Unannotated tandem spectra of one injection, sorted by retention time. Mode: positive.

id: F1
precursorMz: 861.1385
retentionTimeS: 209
mz: [86.0955, 120.0789, 130.0618, 136.0732, 159.0894, 850.6344, 854.1404, 854.8832, 857.1284, 861.1373]
intensity: [4, 9, 5, 13, 11, 6, 6, 5, 6, 100]

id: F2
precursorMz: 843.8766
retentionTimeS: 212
mz: [120.0785, 130.0617, 159.0885, 815.8690, 832.3746, 836.3784, 836.6200, 838.8762, 839.1367, 843.8775]
intensity: [17, 5, 14, 4, 5, 4, 6, 9, 5, 100]

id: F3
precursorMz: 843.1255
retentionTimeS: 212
mz: [70.0646, 112.0854, 120.0787, 130.0655, 136.0727, 159.0882, 160.0950, 832.8561, 839.3735, 843.1226]
intensity: [11, 11, 24, 11, 16, 27, 9, 10, 13, 100]

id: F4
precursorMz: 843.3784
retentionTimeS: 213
mz: [86.0963, 120.0789, 136.0733, 159.0893, 818.3856, 825.3811, 832.3843, 832.8748, 836.3691, 843.3748]
intensity: [7, 21, 28, 29, 6, 5, 6, 5, 5, 100]

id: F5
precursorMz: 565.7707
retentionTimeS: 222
mz: [457.2053, 457.7057, 512.2452, 526.7565, 527.2570, 535.7587, 536.2609, 536.7623, 556.7637, 565.7717]
intensity: [42, 19, 10, 34, 29, 100, 62, 18, 15, 31]

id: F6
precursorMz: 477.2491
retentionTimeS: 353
mz: [395.2205, 413.2359, 414.2420, 431.2445, 432.2477, 449.2563, 450.2587, 451.2633, 467.2668, 468.2680]
intensity: [5, 19, 6, 48, 15, 100, 39, 8, 16, 4]

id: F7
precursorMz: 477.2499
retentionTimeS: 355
mz: [395.2221, 413.2303, 414.2390, 431.2436, 432.2502, 449.2567, 450.2619, 451.2633, 467.2678, 468.2688]
intensity: [6, 12, 6, 52, 13, 100, 36, 7, 15, 5]

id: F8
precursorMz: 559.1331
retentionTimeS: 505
mz: [559.0706, 559.1298, 559.2038]
intensity: [4, 100, 3]

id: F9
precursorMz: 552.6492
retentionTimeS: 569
mz: [296.2613, 550.6282]
intensity: [5, 100]

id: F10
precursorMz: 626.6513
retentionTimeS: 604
mz: [190.9003, 477.9870, 478.9902, 541.0033, 542.0122, 559.0206, 622.0353, 623.0317, 624.0318, 625.0363]
intensity: [9, 4, 6, 16, 6, 8, 6, 100, 72, 12]

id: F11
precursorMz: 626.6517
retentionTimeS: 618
mz: [190.9004, 478.9915, 540.0082, 541.0059, 542.0123, 559.0225, 560.0182, 623.0318, 624.0330, 625.0346]
intensity: [8, 11, 7, 19, 9, 6, 6, 100, 76, 8]

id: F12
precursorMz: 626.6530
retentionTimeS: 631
mz: [190.8983, 393.9727, 478.9848, 541.0110, 542.0065, 559.0155, 622.0265, 623.0326, 624.0336, 625.0337]
intensity: [9, 5, 7, 13, 8, 8, 6, 100, 82, 7]

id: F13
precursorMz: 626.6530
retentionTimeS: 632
mz: [190.9011, 477.9988, 478.9888, 541.0110, 542.0158, 559.0190, 622.0284, 623.0311, 624.0327, 625.0392]
intensity: [8, 5, 6, 19, 8, 7, 7, 100, 94, 11]

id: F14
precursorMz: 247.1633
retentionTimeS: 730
mz: [107.0595, 124.0554, 124.0846, 125.0877, 148.0844, 149.0840, 165.1100, 189.1110]
intensity: [11, 2, 100, 7, 23, 2, 11, 3]

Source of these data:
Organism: Homo sapiens
Mass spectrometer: impact
Sample: material: feces; treatment: surgery (ileocolonic resection or colectomy); clinical group: Crohn's disease
Study: SEED Grants - IBD Fecal
MassIVE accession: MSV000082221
